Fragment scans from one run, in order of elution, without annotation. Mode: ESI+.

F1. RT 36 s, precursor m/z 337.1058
337.1035:999
335.1487:138
331.2065:71
309.9262:55
288.9951:62
286.9923:88
261.9350:55
252.0307:57
246.0289:71
236.0132:67
228.1562:62
222.0541:74
219.0205:81
210.0357:67
205.0511:55
155.1220:83
127.0399:64
84.0804:55

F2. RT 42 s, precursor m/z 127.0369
127.0390:775
102.9876:57
102.9679:55
99.0001:90
85.9700:68
84.9602:999
83.9724:55

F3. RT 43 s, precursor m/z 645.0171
645.0181:999
628.9453:180
581.0684:165
570.3475:218
530.0091:233
465.1584:158
428.7874:158
422.9222:225
405.9615:195
375.9373:278
337.1042:263
333.6735:240
331.1845:143
313.2999:143
304.0789:158
262.0634:143
253.0834:210
251.8547:180

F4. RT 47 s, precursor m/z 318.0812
313.0736:365
311.0378:199
295.0646:739
293.0280:163
291.0150:238
290.0584:788
274.0439:154
272.0468:999
254.0354:287
246.1854:148
236.0256:172
218.0173:136
195.0536:142
188.0343:187
154.0327:341
153.9467:226
135.9370:293
117.9275:196

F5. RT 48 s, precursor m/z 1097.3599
741.2322:44
740.2350:57
739.2360:179
646.6987:29
562.1745:102
561.1769:161
560.1760:710
557.1647:25
383.1122:96
382.1150:134
381.1134:940
301.1558:39
220.0623:240
204.0488:56
203.0538:68
202.0515:999
197.0959:33
122.0948:48

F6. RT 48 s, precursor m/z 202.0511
187.0958:34
141.1068:28
140.1023:175
137.9799:24
123.0944:53
122.0947:999
122.0583:28
121.0282:24
119.9714:191
116.0740:41
84.9603:37

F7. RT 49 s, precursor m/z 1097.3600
741.2348:60
740.2371:73
739.2371:208
646.7014:35
562.1729:137
561.1768:169
560.1741:798
557.1675:36
383.1093:97
382.1152:144
381.1124:982
301.1542:29
220.0618:208
204.0477:41
203.0546:70
202.0513:999
197.0952:41
122.0940:56

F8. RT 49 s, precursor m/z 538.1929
361.1309:59
360.1339:110
359.1319:536
277.0540:51
198.0789:85
182.0631:27
181.0712:25
180.0688:511
84.0890:58
83.0851:999

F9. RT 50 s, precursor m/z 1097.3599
741.2305:64
740.2369:93
739.2379:281
647.7002:29
647.2012:34
646.6993:51
563.1749:31
562.1729:178
561.1771:210
560.1743:999
383.1118:80
382.1149:128
381.1125:795
220.0618:166
203.0533:37
202.0516:776
197.0955:37
122.0945:35

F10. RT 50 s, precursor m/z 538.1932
361.1256:44
360.1337:129
359.1308:664
277.0551:61
198.0804:144
181.0715:20
180.0692:469
84.0882:46
83.0851:999

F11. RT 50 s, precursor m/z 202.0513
202.0522:180
197.0013:47
140.1026:185
137.9818:26
135.9344:25
134.0596:31
123.0967:168
122.0933:999
121.9014:27
119.9723:199

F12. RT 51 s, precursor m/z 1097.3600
741.2365:81
740.2389:90
739.2369:296
646.6996:38
563.1732:38
562.1717:148
561.1761:231
560.1743:999
557.1660:29
383.1090:65
382.1143:118
381.1127:797
220.0619:159
204.0484:38
203.0550:53
202.0513:778
197.0954:36
122.0937:33

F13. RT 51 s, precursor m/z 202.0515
202.0487:219
200.0999:46
184.1074:34
184.0662:25
175.9823:31
157.9815:25
140.1021:238
137.9850:52
123.0975:25
122.0948:999
120.9761:36
120.0000:24
119.9719:263
114.9697:32

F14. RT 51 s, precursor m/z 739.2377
580.1588:36
560.1783:110
512.0679:104
477.1422:43
468.1350:67
433.0953:43
387.1135:65
383.1111:102
382.1144:139
381.1126:999
351.0170:76
333.9290:54
268.9394:63
220.0612:320
203.0549:52
202.0514:962
122.0938:169
83.0854:80

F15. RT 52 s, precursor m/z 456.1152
456.1139:274
435.1001:149
434.1024:250
433.1010:999
351.0243:463
284.9084:151
272.0463:200
268.9440:742
250.9300:313
206.9966:272
189.9669:243
188.9838:677
186.9472:126
171.9580:151
170.9740:448
153.9496:329
152.9686:391
135.9371:290

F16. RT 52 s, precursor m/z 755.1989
596.1434:124
595.1548:239
594.1498:999
576.1402:212
512.0765:109
433.0957:190
351.0217:222
350.0404:80
333.0116:93
268.9432:231
250.9276:94
224.0348:79
218.0265:82
188.9848:146
170.9746:238
153.9475:77
152.9640:123
100.1105:145

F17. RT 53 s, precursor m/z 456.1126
456.1101:404
435.1050:173
434.1052:517
433.1002:999
351.0226:731
286.9543:194
284.9157:258
268.9464:781
206.9912:146
190.9739:150
189.9700:302
188.9848:659
171.9606:241
170.9745:364
153.9487:619
152.9626:190
135.9355:431
83.0863:221

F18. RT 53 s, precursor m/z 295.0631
295.0646:999
293.1941:86
293.1523:80
293.0335:123
290.0548:732
285.0432:80
272.0491:719
267.9438:86
258.2632:132
254.0376:157
210.9466:95
189.9716:145
187.0995:95
186.0315:111
181.1040:117
153.9540:89
135.9394:163
130.0859:80

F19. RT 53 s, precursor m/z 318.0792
314.0660:71
313.0734:274
312.0425:85
311.0363:158
296.0699:120
295.0642:716
293.0241:111
290.0588:492
272.0478:999
254.0361:258
236.0304:92
213.0692:63
188.9904:74
188.0379:123
172.0409:68
170.0348:62
169.0178:67
168.0150:71

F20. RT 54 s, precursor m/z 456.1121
456.1139:161
433.0975:999
415.0997:133
286.9557:133
277.0822:88
268.9439:538
250.9560:96
250.9310:232
206.9916:164
202.0565:93
189.9687:224
188.9853:558
171.9577:243
170.9756:705
168.9339:91
153.9525:289
135.9389:342
83.0849:99

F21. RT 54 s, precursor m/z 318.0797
318.0784:84
313.0718:347
312.0338:88
311.0363:225
296.0630:94
295.0615:782
293.0196:135
291.0640:100
290.0569:566
277.0567:178
273.0562:121
272.0469:999
254.0394:251
240.0544:90
191.0724:84
172.0450:86
171.9614:149
170.0278:92

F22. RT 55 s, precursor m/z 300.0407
295.0644:718
291.0486:76
290.0584:550
277.0507:112
274.0535:47
273.0566:103
272.0479:999
254.0395:290
238.0360:55
236.0241:122
189.9705:49
186.0937:47
183.0032:46
171.9591:99
153.9491:73
135.9395:164
117.9285:70
83.0858:46

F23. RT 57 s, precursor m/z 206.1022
199.0664:61
189.0734:59
188.0715:999
188.0354:44
170.0608:138
164.0720:36
163.0353:32
159.0977:81
156.9773:30
147.0616:52
146.0600:406
144.0812:107
143.0723:71
132.0817:50
132.0444:32
131.0715:50
118.0679:167
118.0360:40

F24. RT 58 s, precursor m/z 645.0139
645.0061:999
642.1838:681
619.0029:454
564.5993:454
511.2051:431
452.4732:726
435.5297:840
423.1223:431
416.4618:522
379.8225:794
324.0442:863
319.0229:522
308.0229:681
236.0298:522
189.0541:454
178.1621:568
137.1300:500
99.0359:726

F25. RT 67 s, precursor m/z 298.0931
296.2095:94
293.1635:48
264.1243:61
261.0347:53
257.2561:57
257.0351:140
250.9419:53
212.9156:57
206.1128:55
171.9579:64
153.9484:59
145.0254:68
139.1494:53
137.0637:151
136.0621:999
127.0045:68
98.1049:68
89.0630:55

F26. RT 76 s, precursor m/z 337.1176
335.2262:936
330.9460:874
329.2050:718
327.9262:624
323.9709:843
314.8594:749
314.2072:843
281.9133:843
272.8434:531
253.8809:874
240.9106:780
239.0896:500
236.0612:905
213.0365:655
206.0859:655
192.8845:999
178.9607:780
120.0584:749

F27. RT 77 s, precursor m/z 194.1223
189.0356:395
176.0879:210
170.0052:469
169.9650:395
167.0863:271
164.0240:395
153.9496:308
136.0384:370
135.0482:999
131.9225:321
125.0872:234

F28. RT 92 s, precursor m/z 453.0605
453.0592:999
420.9314:114
359.0253:101
300.0404:135
287.9523:94
282.0285:930
281.9330:114
265.0336:101
265.0006:121
264.0172:253
238.0408:337
228.0501:160
220.0297:191
218.0110:94
210.0497:253
208.0248:101
192.0323:160
173.0076:101

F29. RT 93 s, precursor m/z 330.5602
321.7010:91
300.0451:202
283.0361:206
282.0280:562
264.0191:209
256.0464:169
255.0388:72
246.0188:80
236.9895:74
236.0247:93
220.0295:135
210.0406:111
208.0689:178
202.0172:115
184.0081:78
163.0534:98
162.0562:999
144.0423:124

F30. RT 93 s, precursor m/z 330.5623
310.0240:53
300.0339:93
284.0146:46
282.0286:543
264.0220:105
262.0343:57
254.0343:113
238.0398:85
236.0188:58
228.0672:42
220.0288:66
208.0616:387
203.0289:45
202.0169:49
192.0351:87
190.0510:300
162.0548:999
140.0809:45

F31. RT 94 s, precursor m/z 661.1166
509.0141:60
471.0661:303
469.0493:79
454.0637:405
454.0244:94
453.0611:999
300.0425:131
283.0391:56
282.0277:554
264.0205:216
256.0486:66
238.0366:88
220.0284:82
208.0590:154
202.0187:60
190.0526:80
174.0230:85
162.0571:84

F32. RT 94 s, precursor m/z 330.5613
305.0379:78
300.0382:202
283.0283:124
282.0298:765
265.0208:48
264.0188:259
256.0491:68
238.0402:257
220.0224:107
210.0382:105
208.0594:316
202.0190:72
192.0360:92
191.0538:107
190.0490:72
162.0546:999
144.0469:62
116.0487:46

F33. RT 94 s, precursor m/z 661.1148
509.0061:78
471.0722:590
463.0193:74
455.0587:82
454.0623:230
453.0624:999
300.0442:254
283.0338:93
282.0291:774
273.0258:108
265.0225:92
264.0164:210
256.0449:107
246.0104:72
236.0226:80
208.0572:169
174.0241:67
162.0561:90

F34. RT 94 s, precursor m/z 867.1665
661.1277:185
660.1194:212
634.5097:69
555.6030:67
480.0300:47
472.0711:85
471.0694:562
454.0597:140
453.9721:49
453.4897:47
453.0601:999
283.0314:103
282.0296:469
264.0160:135
256.0465:69
246.0102:165
220.0280:47
208.0646:51

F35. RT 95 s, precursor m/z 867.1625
661.1260:114
660.1178:408
660.0071:69
587.8671:63
556.5969:65
528.0164:63
472.0763:134
472.0340:75
471.0734:599
454.0625:339
453.0619:999
374.8417:61
300.0364:76
283.0367:86
282.0303:740
265.0220:80
264.0268:132
256.0517:76

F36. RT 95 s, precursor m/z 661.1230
472.0864:83
471.0679:373
455.0569:72
454.0655:300
453.0636:999
449.0187:75
300.0433:71
283.0305:162
282.0281:653
273.0164:105
264.0219:149
256.0506:105
252.0172:63
238.0352:62
220.0266:60
208.0571:225
202.0191:71
162.0544:67

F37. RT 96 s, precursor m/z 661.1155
472.0735:178
471.0692:417
455.0539:84
454.0619:183
453.5539:81
453.0614:999
368.0444:103
300.0442:156
282.0298:471
273.0256:70
264.0195:320
256.0463:105
238.0389:114
236.0208:93
220.0245:77
210.0446:70
208.0580:169
162.0539:191

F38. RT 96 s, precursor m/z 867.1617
661.1178:283
660.1140:674
644.9913:105
569.9540:125
473.0790:150
472.0811:280
471.0701:713
455.0656:113
454.0708:249
453.0589:999
452.9630:127
301.0450:139
300.0382:311
282.0281:733
264.0191:374
256.0542:113
246.0020:105
208.0576:122

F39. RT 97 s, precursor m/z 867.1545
698.0778:137
662.1093:134
661.1191:192
660.1174:309
553.4765:110
548.9731:134
472.0800:244
471.0723:565
454.0633:151
453.0597:999
453.0123:101
300.0473:213
300.0120:101
282.0285:505
264.0173:278
254.0318:105
246.0028:122
238.0369:117

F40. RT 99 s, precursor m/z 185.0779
181.9541:84
180.0418:63
171.0399:145
164.1705:84
162.9068:79
162.0577:150
162.0317:999
160.0298:81
153.0161:107
152.0252:96
151.0234:96
148.0321:132
142.0188:61
134.0115:74
127.0382:61
126.0417:117
85.0988:71
81.0698:71

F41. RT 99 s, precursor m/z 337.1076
337.1054:999
328.0411:49
305.0293:38
303.9295:35
300.0350:87
299.8739:50
297.9719:30
288.8481:35
277.1676:41
256.0533:39
254.0075:33
210.0421:33
207.1212:43
206.1167:396
205.1055:29
176.1285:35
162.0493:35
107.0483:35

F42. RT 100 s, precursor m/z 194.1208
194.1196:999
171.9631:68
170.0317:78
162.0342:129
161.0479:102
154.0376:163
149.0977:88
142.9826:85
136.0477:71
135.0419:177
129.0207:146
109.1018:92

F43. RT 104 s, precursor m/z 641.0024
641.0085:999
602.0330:386
519.8741:320
510.0108:400
508.6512:360
502.8303:333
488.6855:413
473.7751:346
468.8910:440
393.9682:333
382.8295:346
374.9544:373
373.7712:306
352.9351:400
337.2039:306
333.0743:293
316.9493:333
206.9280:706

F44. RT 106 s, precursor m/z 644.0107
644.0125:999
641.0095:103
602.0216:81
567.1249:28
565.0630:34
549.1364:29
529.8598:28
521.3251:31
519.9842:34
497.7209:35
479.0568:26
436.9465:30
435.7636:29
399.0791:27
383.7221:34
247.9422:38
230.0151:36
156.0778:27

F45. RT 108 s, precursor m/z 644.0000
641.0073:999
622.0177:292
610.8434:309
602.0265:407
571.2135:221
568.3364:221
501.2153:239
489.5566:327
488.0858:309
484.8160:221
480.0585:256
457.1060:336
435.4606:248
431.4345:336
403.3794:221
350.8365:248
335.0132:212
189.9673:301

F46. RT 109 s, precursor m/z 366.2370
359.2459:213
341.0394:295
339.2124:262
337.8727:188
337.2040:278
323.9074:287
322.3906:246
319.1873:221
306.0648:246
298.0547:262
263.0997:213
237.1330:327
236.1264:999
227.0246:262
179.0743:213
175.1107:229
170.9743:196
137.0586:516

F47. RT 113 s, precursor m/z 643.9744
641.4999:999
640.9915:819
602.0000:409
595.5305:426
565.7621:508
562.8896:589
557.1212:458
535.8147:688
524.9559:541
497.9253:442
466.6949:442
440.1147:508
366.3737:491
363.1563:393
302.0961:393
247.9331:393
189.9523:524
115.0235:393

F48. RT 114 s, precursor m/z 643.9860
641.0045:999
622.0176:434
600.5767:289
573.7858:342
572.5384:329
560.9116:434
550.7772:276
518.0123:526
481.8498:486
474.9718:407
438.0168:302
430.0434:342
395.9818:381
384.1180:355
360.4457:460
315.9868:355
307.9547:631
233.0450:394

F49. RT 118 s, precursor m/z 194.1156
152.9746:694
147.9754:527
147.1098:555
141.0591:694
135.0444:749
107.0480:999
106.0612:721
97.9860:694

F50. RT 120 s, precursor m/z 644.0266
641.5389:430
641.4765:500
641.0029:999
625.1121:416
602.0222:666
588.1763:347
577.9788:347
552.9510:347
550.5161:319
548.1830:458
539.1045:333
475.9732:472
468.0474:361
406.3329:361
387.8891:458
383.1072:319
258.8975:416
177.0923:458

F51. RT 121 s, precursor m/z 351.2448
351.2456:751
349.1816:296
349.0112:304
337.0246:272
312.1776:248
309.9542:264
309.9257:272
305.1182:240
292.0257:232
269.9476:248
264.9011:256
243.1118:232
206.1178:999
206.0702:264
178.0842:224
170.9977:232
128.1086:384
116.9930:224

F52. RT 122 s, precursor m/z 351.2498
349.1636:131
348.0090:106
339.0093:73
335.8036:63
283.9352:66
255.9283:86
250.0381:58
243.1664:83
236.9641:58
231.1161:61
208.1207:68
206.1176:999
206.0806:179
187.1103:76
185.1676:53
167.0105:56
128.1095:68
107.0487:169

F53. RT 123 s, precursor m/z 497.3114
497.3142:999
495.1040:60
489.3808:101
468.1217:60
429.0560:70
420.7621:96
391.7242:67
378.1109:62
361.9083:72
360.0255:72
351.2697:58
337.0875:82
330.0280:58
300.1720:58
286.0223:77
182.9966:67
155.1190:89
147.0485:91

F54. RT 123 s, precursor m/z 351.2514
351.2496:395
349.1816:123
349.1204:74
335.6602:119
333.2166:129
330.9204:92
328.0276:80
275.9631:89
251.0751:74
251.0441:101
244.9863:83
231.1114:77
207.1209:110
206.1181:999
184.0891:77
158.1416:86
158.0423:77
125.9879:67

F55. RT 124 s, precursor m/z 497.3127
497.3089:999
483.9926:53
457.9183:59
418.1791:69
412.0908:49
404.2281:51
377.2516:129
352.2699:51
350.2470:49
324.2916:67
206.1163:57
189.0903:65
155.1174:103
148.0431:63
147.0462:115
131.1315:63
119.0482:75
112.1093:51

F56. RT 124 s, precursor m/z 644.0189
644.0099:999
641.0089:192
602.0300:162
536.0842:50
522.0057:46
505.4870:82
432.0629:48
401.8561:59
367.0011:53
310.0827:57
303.9664:52
274.9384:50
265.0237:43
229.9220:44
208.2281:75
179.0009:48
177.0049:73
138.0497:59

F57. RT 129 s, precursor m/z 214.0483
214.0471:999
209.0126:104
207.0546:60
200.0023:67
196.0578:38
195.1236:44
151.0547:38
143.9967:111
143.0250:67
135.0102:60
125.9855:35
121.0724:102
99.0431:42

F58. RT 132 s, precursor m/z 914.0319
858.8829:108
763.9227:83
756.5830:121
744.0982:83
704.3358:86
689.8007:86
682.1718:97
675.5712:97
670.2867:105
644.0192:127
596.6165:91
580.3963:83
574.3732:88
569.4585:86
494.7022:86
295.0180:121
294.0138:168
293.0149:999

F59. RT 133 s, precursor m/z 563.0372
457.9291:36
433.3821:35
407.4384:35
382.9795:36
363.0145:48
327.0051:48
313.0207:42
311.0251:72
295.1225:43
295.0091:121
294.0137:138
293.2029:39
293.0129:999
283.1012:43
271.0276:68
233.1034:36
231.9921:41
116.0293:34

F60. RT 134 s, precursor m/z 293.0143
293.0169:999
291.0270:46
285.0612:63
271.0375:67
263.1187:59
261.0398:55
250.0892:55
245.0162:82
221.1278:55
208.0298:50
206.0978:50
201.0434:46
195.0514:48
191.0069:107
190.0674:53
166.0832:46
150.0977:50
137.0970:61

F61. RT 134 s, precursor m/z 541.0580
537.9807:42
532.1332:33
477.2135:28
379.0742:26
377.1392:26
366.0726:30
364.0042:31
356.0017:27
345.0023:57
341.1566:41
326.9887:27
273.0280:73
272.0388:114
271.1014:32
271.0315:999
209.0814:31
157.0146:44
156.0115:512

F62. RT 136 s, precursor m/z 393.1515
353.1005:64
301.0894:106
300.1089:456
273.1533:79
266.8610:61
246.0999:89
243.1173:64
241.0923:210
240.0897:210
230.1058:165
229.0980:132
226.0693:68
218.0965:81
217.0967:149
216.0888:999
202.0738:109
189.0991:68
85.0821:63

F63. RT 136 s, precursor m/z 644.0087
644.0159:999
641.5209:78
617.0505:67
602.0202:114
582.2468:123
566.8660:62
532.9619:82
503.0463:67
482.9517:78
455.8803:76
450.4744:107
416.8237:98
409.3575:82
348.8208:65
251.9865:65
209.1085:65
140.0693:85
91.0296:107

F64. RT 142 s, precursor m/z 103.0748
103.0735:999
88.0261:109
85.0638:88
79.0170:109
78.9849:80
75.0446:232

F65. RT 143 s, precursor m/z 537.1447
412.1026:48
390.0912:352
389.0929:999
388.9583:63
373.0946:55
372.0782:216
371.0843:694
367.0643:60
313.0569:54
259.0473:198
242.0448:99
241.0380:700
224.0315:85
223.0287:567
215.0655:46
207.0201:57
205.0170:322
204.9639:45

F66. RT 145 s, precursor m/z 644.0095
644.0145:999
641.5261:135
641.0026:155
609.3510:101
558.2251:93
544.5865:93
538.0013:82
507.1316:87
501.1478:82
484.9426:84
451.4445:110
379.0808:115
355.0817:96
337.2117:82
330.1503:84
314.9674:113
287.9946:82
280.1941:98

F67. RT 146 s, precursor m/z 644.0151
644.0101:999
642.1930:88
495.3053:115
493.2816:125
485.9811:111
467.1930:84
444.1282:101
443.9780:105
438.3698:88
430.0990:91
414.0235:91
398.1189:115
366.9657:111
366.1119:98
364.8698:101
346.1086:88
229.0391:118
178.0754:84

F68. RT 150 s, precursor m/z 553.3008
553.3008:999
509.5494:92
508.9919:99
500.2862:102
493.0638:108
466.3606:92
460.4735:108
442.7462:92
437.2039:133
408.1553:111
401.3200:114
381.1307:86
365.1501:111
355.1263:86
337.2077:102
197.0888:92
173.1283:114
100.0740:145

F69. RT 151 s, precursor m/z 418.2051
418.2047:519
276.9019:20
254.1595:115
253.1543:999
238.1315:23
237.1329:158
236.1279:898
235.1451:43
228.0797:21
166.0557:37
165.0547:136
137.0530:22
124.0437:34
123.0437:506
85.0988:23

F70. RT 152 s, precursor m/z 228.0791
228.0797:999
221.0173:177
215.0232:352
204.0065:105
202.9998:175
197.0140:346
184.9936:75
181.9499:83
179.0086:103
173.0717:60
167.0065:77
165.0533:60
163.0296:62
161.9974:62
160.9911:66
124.0754:64
124.0460:62
123.0424:207

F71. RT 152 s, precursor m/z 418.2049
418.2045:606
406.4797:33
406.4008:23
304.9742:22
256.1499:27
254.1604:232
254.1002:24
253.1547:999
238.1352:29
237.1345:129
236.1286:909
235.1469:57
165.0554:231
137.0607:44
137.0018:20
124.0460:26
123.0436:579

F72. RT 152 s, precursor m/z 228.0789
228.0785:999
225.0495:118
215.0219:159
211.0308:72
203.0050:159
197.0110:399
185.0742:286
179.0012:205
168.9473:101
165.0533:173
164.1041:78
161.1989:107
160.9897:280
151.0073:124
147.0450:72
133.0172:81
124.0799:72
123.0444:519

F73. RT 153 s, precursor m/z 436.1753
390.0154:791
374.6519:728
370.2112:708
369.1280:728
363.1237:728
351.1174:749
320.0922:708
290.1126:728
284.9475:728
281.0702:645
271.0879:666
265.0676:811
253.1444:749
242.1540:645
227.9247:749
189.1153:728
147.0460:999
140.0690:666

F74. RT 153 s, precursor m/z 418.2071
418.2047:577
387.0484:79
325.0204:66
299.0513:87
254.1578:226
253.1552:890
238.1039:92
236.1254:999
235.0192:64
216.1447:58
194.0811:141
189.0086:62
173.0916:60
165.0535:249
137.0586:96
132.0979:64
128.0569:72
123.0447:552

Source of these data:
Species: Homo sapiens
Instrument: impact
Study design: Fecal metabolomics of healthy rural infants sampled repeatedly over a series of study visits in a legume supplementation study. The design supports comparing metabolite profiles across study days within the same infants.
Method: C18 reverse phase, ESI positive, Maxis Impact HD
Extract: ethanol-water (9:1)
Clinical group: healthy
Time: day 24
Material: feces
Dataset: Malawi Legume Study
